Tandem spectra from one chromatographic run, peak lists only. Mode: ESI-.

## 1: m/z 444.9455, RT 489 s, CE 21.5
399.2899	999
188.8184	824
249.0094	780
82.9395	725

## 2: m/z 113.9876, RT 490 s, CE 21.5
68.9942	999
69.9976	868
97.9299	339
113.9875	167
59.0487	34
57.0331	25
59.9034	24

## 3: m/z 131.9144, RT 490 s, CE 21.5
115.9193	999
99.9243	76
100.9320	67

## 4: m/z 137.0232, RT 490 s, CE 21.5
137.0233	999
93.0331	830
52.9767	70

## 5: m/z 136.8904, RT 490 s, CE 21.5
136.8905	999
93.0331	237
71.0045	124
58.0274	22

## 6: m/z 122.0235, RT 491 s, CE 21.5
122.0236	999
94.0282	371
77.0096	64
75.9733	54

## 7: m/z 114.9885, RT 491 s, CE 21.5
99.9243	999
68.9943	128
97.9299	122

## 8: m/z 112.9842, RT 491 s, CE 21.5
68.9942	999
112.9842	92

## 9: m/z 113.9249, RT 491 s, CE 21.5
113.9249	999
68.9943	326
69.9976	283
97.9299	123
97.8600	10
59.0487	8

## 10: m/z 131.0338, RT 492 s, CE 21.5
113.9249	999
99.9245	333
87.0437	298
70.9156	217
131.0340	141
85.0645	133
98.9379	88
70.9198	74

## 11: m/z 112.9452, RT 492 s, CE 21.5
68.9942	999
68.9565	25

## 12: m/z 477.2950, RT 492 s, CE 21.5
163.0325	999
477.2978	68
170.9198	24
330.2397	22
466.5697	22

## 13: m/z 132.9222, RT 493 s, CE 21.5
115.9194	999
132.9222	230
100.9321	87
116.9195	45

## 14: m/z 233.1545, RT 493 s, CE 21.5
233.1542	999
83.0487	13
188.9421	10
120.0250	8
100.9243	8
159.0657	7
166.8925	7
195.1676	7

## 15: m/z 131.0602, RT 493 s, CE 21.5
131.0603	999
113.9249	625
99.9244	205
87.0437	166
71.0024	119
85.0644	88
98.9378	71
56.9570	32
67.0836	29
61.9336	27

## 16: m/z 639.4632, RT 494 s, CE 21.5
158.9745	999
163.0332	863
606.8201	812
332.4094	767
112.9843	764

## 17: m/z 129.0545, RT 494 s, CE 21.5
99.9241	999
85.0280	534
129.0544	375
84.9838	280
101.0227	272
84.9368	261
124.0382	237

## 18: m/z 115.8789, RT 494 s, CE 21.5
99.9243	999
70.6427	138
115.8785	68

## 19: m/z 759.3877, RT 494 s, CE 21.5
112.9842	999
68.9942	111
158.9744	44
115.9191	37
163.0329	36
510.6057	26
537.1078	26
688.3218	25
321.9744	23
427.6999	22
157.9806	22
97.9703	21

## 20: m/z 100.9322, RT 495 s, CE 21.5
100.9321	999
83.9291	6

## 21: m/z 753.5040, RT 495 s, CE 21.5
163.0325	999
158.9746	90
753.5051	62
115.9192	37

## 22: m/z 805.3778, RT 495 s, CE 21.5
158.9745	999
115.9195	473
70.0562	213
100.9323	153
112.9839	62
70.0520	50
163.0324	30
403.8854	29
521.0562	27
92.9975	26
422.4052	26
549.0721	26
626.7900	26
705.0795	25

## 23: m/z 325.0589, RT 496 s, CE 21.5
325.0588	999
162.0247	271
163.0327	148
175.8649	15
126.8339	12
188.7822	12

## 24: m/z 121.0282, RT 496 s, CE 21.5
121.0281	999
94.0282	61
52.9871	23
52.9078	18
77.9323	18

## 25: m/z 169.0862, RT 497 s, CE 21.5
125.0959	999
169.0860	390
71.0486	71
125.0598	58
97.0644	41
83.0485	40
123.0803	38
116.0651	34
74.0548	33

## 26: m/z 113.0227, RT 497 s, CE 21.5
68.9942	999

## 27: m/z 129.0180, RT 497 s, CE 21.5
99.9242	999
85.0278	741
129.0177	728
106.0901	277

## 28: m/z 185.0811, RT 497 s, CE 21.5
141.0909	999
156.8939	927
185.0815	719
140.8987	643
125.0959	196
123.0803	162
64.9302	84

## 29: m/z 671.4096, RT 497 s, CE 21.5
671.4084	999
163.0325	247
287.1233	154
407.1655	149
389.1533	145
333.1274	65
147.0550	41
112.9835	36
391.2263	34
418.1660	33
271.3233	29
379.1703	29

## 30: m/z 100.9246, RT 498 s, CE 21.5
100.9246	999
83.9294	15

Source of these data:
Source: Solanum lycopersicum
MS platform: Thermo Q Exactive Plus Orbitrap
Study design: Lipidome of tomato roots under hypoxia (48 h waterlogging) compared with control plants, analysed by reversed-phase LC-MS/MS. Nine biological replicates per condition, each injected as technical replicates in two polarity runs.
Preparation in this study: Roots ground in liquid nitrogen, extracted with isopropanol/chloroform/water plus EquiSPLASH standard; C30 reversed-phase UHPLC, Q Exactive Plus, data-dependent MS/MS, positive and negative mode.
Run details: method: C30 reversed phase, negative mode; material: roots; strain: Moneymaker; extract: isopropanol/chloroform/methanol lipid extraction; treatment: control (no waterlogging)
Study: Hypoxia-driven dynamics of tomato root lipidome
